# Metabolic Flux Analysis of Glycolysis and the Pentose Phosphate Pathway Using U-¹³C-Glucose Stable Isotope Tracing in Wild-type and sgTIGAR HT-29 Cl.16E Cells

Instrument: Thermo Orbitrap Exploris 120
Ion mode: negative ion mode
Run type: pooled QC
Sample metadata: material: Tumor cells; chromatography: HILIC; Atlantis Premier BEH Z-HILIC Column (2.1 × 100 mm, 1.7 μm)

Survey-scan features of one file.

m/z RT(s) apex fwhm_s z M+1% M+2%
286.184 28 3.3e4 3 - - -
357.207 28 3.2e4 4 - - -
283.134 28 1.5e5 2 - - -
371.059 28 1.2e5 2 - - -
315.197 28 9.8e4 3 - - -
356.280 28 8.3e4 5 - - -
302.985 28 3.6e4 2 - - -
210.077 28 2.2e4 7 - - -
162.982 29 1.6e5 2 - - -
349.202 29 8.7e4 7 1 24 -
210.150 29 3.6e4 3 - - -
335.186 29 2.2e4 4 - - -
160.842 29 2.0e4 4 - - -
378.153 29 1.9e5 3 - - -
315.254 29 1.9e5 5 1 23 -
375.179 29 1.5e5 3 - - -
165.979 29 1.4e5 2 - - -
220.147 29 1.2e5 3 - - -
209.068 29 9.4e4 2 - - -
301.166 29 8.4e4 3 - - -
205.123 29 7.4e4 3 - - -
325.202 29 7.2e4 6 - - -
265.181 29 6.0e4 6 - - -
356.114 29 5.5e4 3 - - -
342.264 29 5.3e4 4 - - -
161.097 29 3.7e4 9 - - -
377.137 29 2.2e4 2 - - -
391.154 29 2.1e4 2 - - -
283.192 30 2.1e5 5 1 18 -
243.197 30 1.9e5 5 1 14 -
258.008 30 7.9e4 1 - - -
226.007 30 6.8e4 2 - - -
258.153 30 5.3e4 3 - - -
314.232 30 5.1e4 3 - - -
227.004 30 5.0e4 2 - - -
277.123 30 4.6e4 2 - - -
178.051 30 3.2e4 4 - - -
319.133 30 2.8e4 2 - - -
155.144 30 2.4e4 4 - - -
248.165 30 2.4e4 4 - - -
193.123 30 6.8e4 2 - - -
242.101 30 5.4e4 2 - - -
257.103 30 4.2e4 2 - - -
181.160 30 3.6e4 8 - - -
352.249 30 2.8e4 2 - - -
286.239 30 2.7e4 3 - - -
321.130 30 2.6e4 4 - - -
266.119 30 2.5e4 3 - - -
338.180 30 2.5e4 2 - - -
367.358 30 2.1e4 3 - - -
281.176 31 2.3e5 3 1 18 -
281.118 31 1.5e5 2 - - -
373.104 31 1.1e5 3 1 18 -
333.207 31 8.3e4 9 - - -
284.223 31 3.8e4 4 - - -
179.071 31 3.8e4 6 - - -
196.134 31 2.4e4 4 - - -
215.129 31 1.0e5 4 - - -
178.087 31 7.0e4 2 - - -
354.117 31 6.9e4 3 - - -
196.088 31 5.7e4 2 - - -
327.181 31 5.6e4 3 - - -
240.051 31 4.9e4 4 - - -
352.062 31 3.4e4 2 - - -
351.143 31 2.7e4 2 - - -
331.192 31 2.5e4 6 - - -
183.066 31 2.4e4 7 - - -
225.150 32 2.4e5 5 - - -
191.108 32 1.5e5 2 - - -
203.002 32 1.5e5 2 - - -
181.123 32 1.1e5 4 1 12 -
244.138 32 1.1e5 2 - - -
229.181 32 9.1e4 2 - - -
222.113 32 8.2e4 3 - - -
325.105 32 7.8e4 3 1 22 -
153.869 32 6.9e4 4 - - -
259.111 32 6.5e4 3 - - -
219.066 32 2.8e4 3 - - -
165.128 32 2.4e4 2 - - -
327.145 32 2.3e4 4 - - -
225.111 32 2.0e5 2 - - -
300.088 32 1.9e5 2 - - -
297.113 32 1.4e5 2 - - -
273.135 32 1.2e5 3 - - -
194.082 32 7.9e4 3 - - -
387.254 32 7.1e4 2 - - -
155.866 32 5.1e4 6 - - -
327.254 32 4.3e4 3 - - -
155.108 33 2.3e5 2 1 15 -
241.144 33 2.2e5 11 - - -
256.192 33 1.7e5 2 - - -
267.103 33 1.5e5 2 - - -
327.218 33 1.5e5 3 - - -
351.217 33 1.2e5 11 - - -
338.122 33 1.2e5 2 - - -
255.160 33 1.1e5 5 - - -
367.155 33 1.0e5 2 - - -
345.156 33 9.9e4 2 - - -
359.088 33 9.8e4 2 - - -
243.160 33 8.8e4 2 - - -
237.150 33 8.4e4 12 - - -
237.113 33 6.9e4 2 - - -
283.118 33 6.6e4 2 - - -
379.215 33 6.5e4 2 - - -
271.192 33 6.3e4 8 - - -
389.254 33 5.6e4 2 - - -
212.137 33 5.5e4 8 - - -
265.075 33 5.4e4 3 - - -
325.166 33 5.3e4 3 - - -
396.143 33 5.0e4 3 - - -
157.087 33 4.4e4 10 - - -
377.233 33 4.0e4 3 - - -
311.186 33 4.0e4 2 - - -
203.108 33 3.6e4 3 - - -
342.228 33 3.2e4 2 - - -
186.114 33 2.6e4 7 - - -
182.119 33 2.2e4 2 - - -
249.032 33 2.4e5 1 - - -
255.102 33 2.3e5 3 - - -
197.118 33 2.1e5 2 - - -
227.129 33 1.9e5 2 - - -
295.155 33 1.9e5 2 - - -
267.160 33 1.6e5 2 - - -
343.213 33 1.6e5 2 1 16 -
225.161 33 1.5e5 1 - - -
341.038 33 1.5e5 2 - - -
301.202 33 1.4e5 2 - - -
165.056 33 1.4e5 2 - - -
287.140 33 1.3e5 2 - - -
257.176 33 1.3e5 3 - - -
229.144 33 1.3e5 2 - - -
259.191 33 1.2e5 1 - - -
281.139 33 1.2e5 2 - - -
353.233 33 1.1e5 2 - - -
183.103 33 1.1e5 2 - - -
154.990 33 1.1e5 1 - - -
167.108 33 9.7e4 3 - - -
391.285 33 9.7e4 1 - - -
299.186 33 9.2e4 2 - - -
351.183 33 9.1e4 2 - - -
365.197 33 8.9e4 2 - - -
271.155 33 8.4e4 10 - - -
181.051 33 7.8e4 1 - - -
395.207 33 7.5e4 1 - - -
164.072 33 7.4e4 3 - - -
297.171 33 7.3e4 2 - - -
213.113 33 6.8e4 2 - - -
267.123 33 6.6e4 2 - - -
285.182 33 6.5e4 1 - - -
259.155 33 6.2e4 5 - - -
217.108 33 6.0e4 2 - - -
341.197 33 5.9e4 2 - - -
301.015 33 5.8e4 2 - - -
367.212 33 5.8e4 2 - - -
180.067 33 5.4e4 2 - - -
275.150 33 5.3e4 3 - - -
191.071 33 5.3e4 4 - - -
228.160 33 5.2e4 3 - - -
271.119 33 5.0e4 2 - - -
271.098 33 5.0e4 2 - - -
211.098 33 4.9e4 3 - - -
227.093 33 4.9e4 2 - - -
197.082 33 4.8e4 2 - - -
293.139 33 4.8e4 2 - - -
151.076 33 4.7e4 2 - - -
195.103 33 4.7e4 3 - - -
205.087 33 4.4e4 3 - - -
231.124 33 4.3e4 2 - - -
393.228 33 4.2e4 3 - - -
213.077 33 4.2e4 4 - - -
313.129 33 4.1e4 3 - - -
286.072 33 3.9e4 2 - - -
391.212 33 3.8e4 2 - - -
226.153 33 3.8e4 5 - - -
195.066 33 3.7e4 2 - - -
196.062 33 3.6e4 4 - - -
223.098 33 3.6e4 2 - - -
251.149 33 2.8e4 2 - - -
159.066 33 2.8e4 2 - - -
153.056 33 2.8e4 2 - - -
152.035 33 2.7e4 1 - - -
371.170 33 2.7e4 2 - - -
347.186 33 2.7e4 5 - - -
279.123 33 2.5e4 1 - - -
239.092 33 2.5e4 2 - - -
363.181 33 2.5e4 4 - - -
153.129 33 2.5e4 2 - - -
179.935 33 2.4e4 5 - - -
256.155 33 2.4e4 3 - - -
215.960 33 2.1e4 8 - - -
171.060 34 2.2e5 2 - - -
163.076 34 1.4e5 2 - - -
331.249 34 1.2e5 2 - - -
264.158 34 9.3e4 2 - - -
166.015 34 8.7e4 3 - - -
397.187 34 8.2e4 2 - - -
270.117 34 7.2e4 1 - - -
180.030 34 6.2e4 3 - - -
159.103 34 5.6e4 2 - - -
214.145 34 4.7e4 2 - - -
